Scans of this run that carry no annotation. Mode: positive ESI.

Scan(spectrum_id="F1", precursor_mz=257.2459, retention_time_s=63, masses=[236.9472, 130.9987, 138.9596, 159.0421, 108.0065, 115.9719, 248.9407, 216.9328, 254.9091, 133.9775, 182.9315, 195.9521, 170.0159, 174.9812, 171.9613, 222.9263, 170.9612, 179.9897, 229.0587, 234.1833, 232.9310, 213.0192], heights=[100, 48, 39, 35, 33, 30, 28, 26, 26, 25, 25, 25, 24, 24, 23, 23, 23, 22, 22, 22, 21, 21])

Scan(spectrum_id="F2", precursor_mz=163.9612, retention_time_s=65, masses=[133.9798, 142.9854, 123.0000, 136.9773, 134.9804, 106.9664, 107.9610, 112.9884, 116.9915, 135.0104, 116.9313, 140.0343, 118.9422, 145.0134, 116.0233, 116.9721, 113.9948, 97.9894, 152.9020], heights=[100, 98, 61, 53, 51, 48, 47, 47, 47, 46, 45, 41, 39, 39, 38, 37, 35, 25, 20])

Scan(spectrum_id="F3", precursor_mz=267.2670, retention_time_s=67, masses=[131.0025, 174.9790, 234.9512, 230.9242, 220.9498, 237.1143, 177.0108, 244.0617, 198.9285, 176.9790, 112.9904, 124.1076, 240.9304, 134.9411, 194.9122, 209.0262, 216.9473, 236.9487, 176.0515, 200.9308, 218.9587, 238.9125], heights=[100, 70, 64, 62, 60, 58, 55, 46, 45, 44, 43, 43, 43, 41, 40, 40, 40, 40, 38, 38, 37, 36])

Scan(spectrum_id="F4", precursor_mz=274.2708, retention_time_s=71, masses=[198.9314, 130.9987, 234.9535, 170.9222, 257.9826, 209.9445, 176.9420, 121.8798, 252.9643, 168.9207, 149.0104, 210.1059, 194.9091, 112.9905, 132.0022, 193.0396, 140.9159, 216.9525, 164.9810, 229.9445, 216.9713, 180.9542], heights=[100, 77, 62, 60, 60, 59, 58, 55, 55, 53, 52, 46, 45, 43, 42, 41, 40, 40, 39, 39, 38, 36])

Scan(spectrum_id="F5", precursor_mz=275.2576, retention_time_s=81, masses=[234.9494, 152.9523, 180.9601, 173.9256, 228.9322, 252.1222, 197.9955, 164.9427, 134.9439, 198.9594, 231.9341, 230.9294, 248.9426, 242.9227, 112.0748, 131.0009, 178.9585, 165.9046, 197.0143, 216.9474, 246.9288, 176.9923], heights=[100, 80, 58, 56, 55, 55, 54, 52, 49, 49, 49, 47, 47, 46, 45, 45, 44, 42, 42, 39, 39, 37])

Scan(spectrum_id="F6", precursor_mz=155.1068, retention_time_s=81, masses=[133.9769, 134.9394, 106.9610, 152.9516, 142.9849, 135.9411, 138.9631, 120.9396, 88.9506, 116.9420, 106.9898, 97.9874, 143.0775, 98.9783], heights=[100, 68, 67, 61, 58, 48, 48, 42, 42, 41, 31, 23, 22, 20])

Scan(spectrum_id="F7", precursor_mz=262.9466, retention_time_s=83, masses=[244.9342, 205.1280, 204.9657, 200.2056, 198.9383, 245.9515, 196.9130, 247.9205, 176.9129, 133.0004, 97.9926, 154.9551, 180.9515, 229.1248, 230.9348, 235.0637, 162.0068, 186.9861, 130.9992, 132.0936, 234.9583, 245.8953], heights=[100, 48, 45, 40, 39, 37, 36, 35, 34, 32, 31, 31, 30, 29, 29, 29, 29, 28, 27, 27, 25, 25])

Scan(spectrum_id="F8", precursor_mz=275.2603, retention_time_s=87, masses=[234.9471, 198.9245, 134.9427, 152.9560, 172.9772, 153.9193, 232.0210, 194.9097, 162.9155, 234.9080, 253.8999, 186.9329, 131.0020, 230.9225, 249.9475, 183.9145, 256.9101, 161.0373, 205.8748, 235.9548, 162.9384, 226.9291], heights=[100, 56, 33, 32, 32, 31, 30, 28, 27, 27, 26, 26, 25, 25, 25, 25, 25, 24, 23, 23, 22, 22])

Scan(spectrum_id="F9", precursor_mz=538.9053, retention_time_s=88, masses=[395.4788, 339.9894, 338.8183, 450.4831, 368.6865, 424.4768, 230.9346, 398.3381, 410.8318, 193.1859, 446.8683, 350.8884, 430.8602, 477.8231, 133.0347, 508.7552, 451.4799, 229.0704, 397.0055, 429.8409, 451.9787, 474.1304], heights=[100, 57, 54, 53, 52, 50, 47, 46, 42, 41, 41, 40, 38, 38, 38, 36, 35, 33, 33, 33, 33, 33])

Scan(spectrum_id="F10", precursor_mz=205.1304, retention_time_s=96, masses=[138.9612, 143.9591, 155.0418, 99.9900, 135.9596, 113.9672, 124.9533, 166.9387, 104.9628, 176.9817, 120.9528, 116.9313, 186.9291, 159.9892, 156.9782, 120.9243, 134.9435, 174.9844, 163.0224], heights=[100, 67, 59, 58, 58, 57, 56, 56, 51, 50, 46, 44, 41, 40, 38, 36, 33, 32, 14])

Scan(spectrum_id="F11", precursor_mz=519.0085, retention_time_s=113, masses=[507.4989, 462.9373, 359.8647, 508.4999, 428.8485, 362.9236, 452.0087, 508.0067, 498.4922, 419.3540, 489.5861, 480.4837, 447.8110, 344.8715, 416.9585, 443.1680, 379.8336, 471.2119, 451.4845, 394.8291, 395.9879, 483.2430], heights=[100, 75, 68, 65, 59, 58, 54, 54, 53, 49, 49, 48, 46, 45, 45, 45, 44, 44, 42, 41, 39, 39])

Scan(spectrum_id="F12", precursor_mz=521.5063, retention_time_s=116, masses=[507.5015, 395.4853, 498.4910, 424.4853, 469.8183, 499.0047, 358.8501, 481.8186, 442.4812, 426.8859, 404.4991, 430.8442, 406.8867, 451.4934, 406.3814, 499.4891, 399.4864, 480.5010, 441.1311, 413.8653, 404.4391, 489.4847], heights=[100, 90, 66, 60, 59, 59, 58, 50, 48, 44, 42, 42, 41, 41, 40, 40, 39, 38, 37, 36, 34, 34])

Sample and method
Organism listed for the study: Bryozoan and Tunicates
Instrument: maXis
Study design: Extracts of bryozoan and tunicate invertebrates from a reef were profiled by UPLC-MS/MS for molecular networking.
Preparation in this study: Invertebrate extracts analysed by UPLC-MS/MS on a maXis instrument.
Sample: method: UPLC-MS/MS, maXis; material: invertebrate extract (bryozoan or tunicate)
Project: Moorea Reef Invertebrate Interactions UPLC MS/MS
